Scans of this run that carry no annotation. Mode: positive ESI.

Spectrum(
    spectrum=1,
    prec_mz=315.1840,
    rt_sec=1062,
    MZ=np.array([67.054,68.057,69.072,81.069,109.101,110.105,159.078,177.083,187.073,189.092,190.090,207.101,208.108,217.093,231.103,245.122,300.221]),
    rel=np.array([16,3,4,8,100,6,4,2,5,6,3,19,4,2,7,3,2])
)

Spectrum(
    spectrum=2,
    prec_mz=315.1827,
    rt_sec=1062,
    MZ=np.array([67.054,69.072,81.070,83.084,107.085,109.101,110.104,131.089,159.080,161.096,189.095,207.102,231.100,245.121]),
    rel=np.array([23,3,9,2,2,100,7,2,2,2,6,16,7,3])
)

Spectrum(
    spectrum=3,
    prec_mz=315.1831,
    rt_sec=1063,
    MZ=np.array([67.054,69.068,81.070,109.101,110.107,161.099,189.091,207.104,208.106,231.103,245.128]),
    rel=np.array([21,2,8,100,8,2,7,16,3,7,2])
)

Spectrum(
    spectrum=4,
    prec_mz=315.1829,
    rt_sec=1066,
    MZ=np.array([67.054,81.070,109.101,110.105,189.092,207.102,231.101]),
    rel=np.array([15,6,100,9,5,14,6])
)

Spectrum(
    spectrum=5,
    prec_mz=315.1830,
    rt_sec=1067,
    MZ=np.array([67.055,81.070,109.101,110.105,161.096,189.091,207.102,208.107,231.102]),
    rel=np.array([16,6,100,8,3,5,14,2,4])
)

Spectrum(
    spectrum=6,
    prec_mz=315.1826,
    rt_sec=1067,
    MZ=np.array([67.054,81.069,109.101,110.107,161.094,189.090,207.102,208.102,231.100]),
    rel=np.array([15,6,100,8,2,4,13,2,3])
)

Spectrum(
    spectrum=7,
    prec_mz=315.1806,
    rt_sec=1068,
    MZ=np.array([67.054,69.069,81.069,109.101,110.105,161.097,189.091,207.102,208.108,231.102,245.114]),
    rel=np.array([19,3,5,100,9,3,6,15,2,4,2])
)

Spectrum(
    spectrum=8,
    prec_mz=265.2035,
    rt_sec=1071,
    MZ=np.array([57.073,65.035,69.069,71.085,72.088,85.102,93.030,111.044,112.047,113.059,121.041,123.045,178.064]),
    rel=np.array([5,9,5,62,9,28,7,100,17,6,4,6,6])
)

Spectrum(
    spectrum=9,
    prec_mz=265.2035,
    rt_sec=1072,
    MZ=np.array([57.072,67.050,69.067,71.085,72.103,85.101,93.031,93.067,97.097,111.044,112.049,113.130,125.061,143.086]),
    rel=np.array([9,4,3,88,7,25,6,4,4,100,8,3,3,3])
)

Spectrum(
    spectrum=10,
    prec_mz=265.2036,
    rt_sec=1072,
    MZ=np.array([57.073,58.072,65.039,69.072,71.085,72.087,85.101,86.107,93.033,111.045,111.112,112.045,123.067]),
    rel=np.array([4,3,4,4,58,5,35,5,7,100,3,3,3])
)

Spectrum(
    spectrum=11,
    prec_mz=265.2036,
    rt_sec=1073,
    MZ=np.array([69.068,71.085,72.088,85.100,93.026,97.101,105.044,105.068,111.044,112.045,125.055,131.976]),
    rel=np.array([3,86,4,50,4,3,3,4,100,7,5,3])
)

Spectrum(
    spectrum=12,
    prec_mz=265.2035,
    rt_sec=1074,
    MZ=np.array([57.070,65.039,71.086,72.086,85.101,86.101,93.033,97.098,111.045,112.048,123.041,125.062]),
    rel=np.array([11,8,78,4,39,4,11,3,100,10,6,3])
)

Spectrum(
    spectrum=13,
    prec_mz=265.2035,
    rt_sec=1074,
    MZ=np.array([57.069,65.040,69.029,71.085,72.088,85.102,86.103,93.029,98.977,111.044,112.050,123.044,156.115]),
    rel=np.array([10,9,3,61,6,23,5,4,4,100,4,5,3])
)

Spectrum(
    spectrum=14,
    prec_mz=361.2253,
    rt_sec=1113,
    MZ=np.array([67.055,69.069,81.070,83.086,93.070,95.087,97.102,107.087,109.102,123.043,123.116,133.065,137.131,149.027,149.060,151.039,161.062,163.037,163.077,164.078,167.034,175.037,175.077,177.055,177.090,189.055,189.085,190.057,191.073,203.074,207.068,217.083,231.098,325.219,343.226,344.236]),
    rel=np.array([21,45,67,38,14,67,29,14,50,59,21,17,13,42,64,14,22,12,83,15,100,39,22,41,34,66,42,18,21,18,15,18,12,17,77,13])
)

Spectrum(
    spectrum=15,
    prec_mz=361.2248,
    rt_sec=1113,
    MZ=np.array([67.053,69.070,81.070,83.085,95.086,97.100,107.085,109.101,110.105,123.045,123.117,133.064,137.058,149.024,149.059,161.060,163.074,163.146,165.056,167.034,175.040,175.078,177.054,177.085,179.072,189.054,191.069,191.107,193.047,203.107,217.083,217.119,231.099,325.212,343.225,344.227]),
    rel=np.array([28,44,51,37,55,30,16,31,11,42,19,14,13,47,58,19,76,12,16,100,23,16,41,22,10,69,11,12,12,12,15,11,12,15,72,16])
)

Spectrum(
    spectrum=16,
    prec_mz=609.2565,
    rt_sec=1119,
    MZ=np.array([105.062,285.253,291.194,465.309,571.379,579.321,589.393,590.386,591.267]),
    rel=np.array([44,41,70,43,55,50,100,73,44])
)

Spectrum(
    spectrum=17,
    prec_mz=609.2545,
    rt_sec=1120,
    MZ=np.array([189.120,227.167,263.245,303.195,303.269,572.383,589.373,590.380,591.322]),
    rel=np.array([42,37,34,34,40,65,91,100,36])
)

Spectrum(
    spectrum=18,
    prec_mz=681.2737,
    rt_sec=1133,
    MZ=np.array([184.030,239.060,249.196,263.112,291.194,358.233,435.131,457.281,649.269,650.248,651.287,681.281]),
    rel=np.array([5,5,5,5,8,6,5,6,6,8,8,100])
)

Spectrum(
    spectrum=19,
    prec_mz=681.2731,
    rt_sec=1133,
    MZ=np.array([183.029,183.074,247.152,273.181,291.187,513.126,550.394,562.367,629.356,649.264,663.400]),
    rel=np.array([90,43,56,44,100,51,43,51,50,43,58])
)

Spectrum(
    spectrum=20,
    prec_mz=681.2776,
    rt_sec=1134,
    MZ=np.array([171.088,183.027,217.151,283.199,291.194,483.446,587.345,649.266,650.285,651.249,661.368,665.558]),
    rel=np.array([40,78,32,37,100,31,31,42,34,35,30,34])
)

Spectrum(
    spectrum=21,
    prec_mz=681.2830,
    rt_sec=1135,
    MZ=np.array([183.033,263.153,291.198,441.291,509.400,617.459,644.430,647.499,649.255,651.299,663.282,679.303]),
    rel=np.array([42,74,58,37,34,34,48,37,100,34,54,37])
)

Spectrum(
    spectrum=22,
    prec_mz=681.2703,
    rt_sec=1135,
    MZ=np.array([183.025,281.245,291.193,356.066,361.219,399.206,403.278,647.573,649.258,649.307,650.253]),
    rel=np.array([100,30,84,35,36,29,41,29,75,61,48])
)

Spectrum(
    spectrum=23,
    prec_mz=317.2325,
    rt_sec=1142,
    MZ=np.array([67.054,69.069,70.067,81.072,83.087,95.048,95.083,109.067,109.099,121.026,123.044,137.063,149.060,163.074,233.113,253.226,299.186]),
    rel=np.array([4,15,4,12,15,5,9,4,7,6,100,8,16,28,5,4,6])
)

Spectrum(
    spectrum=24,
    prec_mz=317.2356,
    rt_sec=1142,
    MZ=np.array([67.055,69.071,81.068,83.085,95.085,97.102,105.069,109.101,123.044,124.052,137.060,149.058,150.062,151.081,163.076,164.081,177.093,189.135,205.149]),
    rel=np.array([11,12,7,5,9,4,4,6,100,9,11,21,4,3,25,3,8,4,3])
)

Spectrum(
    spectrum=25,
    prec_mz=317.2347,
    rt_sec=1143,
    MZ=np.array([67.053,69.069,81.069,83.086,91.050,95.086,97.097,107.086,109.095,111.046,123.045,124.048,135.100,137.056,143.093,149.060,163.077,164.061,165.100,169.100,177.089,263.180]),
    rel=np.array([21,20,16,13,4,9,7,3,3,4,100,8,3,12,5,26,32,3,6,3,10,3])
)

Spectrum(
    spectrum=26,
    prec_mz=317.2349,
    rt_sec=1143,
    MZ=np.array([67.053,69.070,81.070,83.085,93.069,95.087,97.102,109.103,111.042,121.062,123.044,124.050,137.064,149.058,163.075,164.081,177.089]),
    rel=np.array([7,11,10,8,2,8,2,2,2,2,100,3,4,19,26,2,5])
)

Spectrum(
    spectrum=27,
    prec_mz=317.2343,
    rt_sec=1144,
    MZ=np.array([67.055,69.068,81.069,83.085,95.084,97.105,109.102,123.044,124.047,125.051,137.061,149.060,149.097,163.076,164.085,177.091]),
    rel=np.array([6,17,5,11,6,2,5,100,7,3,7,16,3,29,4,6])
)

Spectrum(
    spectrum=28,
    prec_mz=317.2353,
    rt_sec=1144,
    MZ=np.array([67.055,69.070,81.069,83.085,95.053,95.085,97.102,109.104,123.044,123.117,124.048,135.082,137.060,149.058,163.076,164.079,177.089,191.104]),
    rel=np.array([6,15,10,5,2,8,6,4,100,3,13,3,5,21,21,4,4,2])
)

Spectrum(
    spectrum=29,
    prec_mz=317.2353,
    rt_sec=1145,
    MZ=np.array([67.054,69.070,81.070,83.084,95.052,95.089,97.105,105.068,109.100,111.044,123.044,124.047,131.088,137.063,149.059,150.059,159.116,163.074,164.076,165.120,177.091]),
    rel=np.array([9,19,11,13,3,6,5,3,3,3,100,9,2,11,23,4,2,30,5,3,4])
)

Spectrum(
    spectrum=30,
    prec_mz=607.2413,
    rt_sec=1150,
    MZ=np.array([150.130,293.210,547.244,548.244,568.829,579.254,579.348,589.361]),
    rel=np.array([45,57,100,94,50,78,45,62])
)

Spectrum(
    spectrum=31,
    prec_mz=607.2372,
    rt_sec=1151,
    MZ=np.array([277.179,399.222,434.331,478.358,489.357,547.239,575.217,577.455,579.254,589.385,591.373]),
    rel=np.array([48,58,47,56,65,55,50,74,100,93,52])
)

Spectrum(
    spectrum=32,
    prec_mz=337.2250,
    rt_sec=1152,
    MZ=np.array([69.069,83.089,85.102,123.044,123.111,124.057,137.059,149.058,151.036,161.060,163.077,165.057,175.081,176.076,177.050,179.116,189.093,193.087,291.228,319.228,320.233,321.259]),
    rel=np.array([6,4,5,77,4,10,11,25,7,22,11,8,14,5,5,4,5,4,4,100,14,5])
)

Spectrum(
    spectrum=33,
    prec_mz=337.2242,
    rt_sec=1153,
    MZ=np.array([69.067,71.085,83.086,85.098,97.102,123.044,124.048,137.058,147.081,149.060,150.064,151.041,161.060,162.060,163.075,165.056,167.033,167.063,175.079,179.082,189.090,203.109,291.233,301.218,319.227,319.325,320.228,321.236]),
    rel=np.array([3,3,7,2,5,58,6,4,2,30,2,6,22,3,17,8,5,2,21,3,5,4,5,5,100,4,20,4])
)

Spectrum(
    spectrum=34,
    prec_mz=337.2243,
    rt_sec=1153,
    MZ=np.array([69.069,71.086,83.086,97.100,107.048,123.044,124.051,137.061,147.048,149.059,150.060,151.039,161.059,162.061,163.075,164.076,165.053,167.031,175.075,176.081,177.092,179.070,189.090,203.102,291.228,301.215,319.227,320.231,321.234]),
    rel=np.array([5,2,6,4,3,62,2,7,2,30,3,6,20,2,17,2,13,8,19,2,3,5,6,2,8,6,100,23,2])
)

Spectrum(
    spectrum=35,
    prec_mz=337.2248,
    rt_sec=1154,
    MZ=np.array([69.070,71.086,83.086,97.104,123.044,124.048,137.059,149.060,150.062,151.039,161.059,163.075,165.055,167.033,175.075,176.080,177.089,179.072,189.090,291.230,301.218,319.226,320.230,321.230]),
    rel=np.array([6,3,5,3,62,4,8,25,3,7,21,13,10,7,21,3,3,3,5,5,5,100,19,4])
)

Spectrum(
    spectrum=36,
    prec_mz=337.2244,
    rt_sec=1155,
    MZ=np.array([69.069,83.086,97.101,107.049,123.044,124.048,133.065,137.061,149.060,150.064,151.039,161.060,162.064,163.076,165.055,167.033,175.076,177.091,179.069,189.091,203.104,291.233,301.212,319.226,320.229,321.233]),
    rel=np.array([6,4,3,2,58,4,2,6,24,3,7,22,3,14,9,6,14,3,2,6,2,5,5,100,21,2])
)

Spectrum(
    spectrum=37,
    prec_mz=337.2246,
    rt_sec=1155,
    MZ=np.array([69.069,83.085,97.101,107.051,123.044,124.049,137.059,149.060,150.061,151.038,161.061,163.075,165.054,167.034,175.075,179.069,189.093,203.107,291.230,301.216,319.227,320.230,321.232]),
    rel=np.array([3,6,5,2,59,4,6,28,3,5,20,17,10,7,17,2,4,3,4,5,100,20,2])
)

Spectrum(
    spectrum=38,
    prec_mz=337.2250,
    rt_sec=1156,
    MZ=np.array([69.070,71.085,83.085,85.100,97.101,123.044,124.047,137.060,149.060,150.062,151.039,161.060,162.063,163.076,165.055,167.033,175.076,177.092,179.071,189.090,291.233,301.214,302.218,319.227,320.230,321.235]),
    rel=np.array([4,2,6,2,4,57,3,5,26,2,7,19,2,14,10,5,16,3,3,5,4,5,2,100,19,2])
)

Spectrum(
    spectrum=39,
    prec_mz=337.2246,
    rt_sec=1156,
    MZ=np.array([69.070,83.085,97.102,123.044,124.048,137.060,149.060,150.065,151.039,161.060,162.063,163.075,165.055,167.035,175.075,177.094,179.070,189.091,291.232,301.216,319.226,320.229,321.233]),
    rel=np.array([4,6,4,59,4,7,26,2,6,19,2,12,9,5,16,2,2,5,5,5,100,18,2])
)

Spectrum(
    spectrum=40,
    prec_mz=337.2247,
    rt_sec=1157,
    MZ=np.array([69.070,71.084,83.085,97.102,123.044,124.048,137.059,149.060,150.065,151.038,161.060,163.076,165.055,167.035,175.075,177.093,179.072,189.091,291.231,301.216,319.226,320.230,321.234]),
    rel=np.array([4,3,6,3,58,3,5,24,2,7,19,14,9,6,16,3,3,4,6,5,100,19,3])
)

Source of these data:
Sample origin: Eremophila succinea
Mass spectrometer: micrOTOF-Q II
Setting: eremean
Phylogenetic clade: h
Material: leaf extract
Dataset: Plant tribe Myoporeae: 291 species and subspecies
Keywords: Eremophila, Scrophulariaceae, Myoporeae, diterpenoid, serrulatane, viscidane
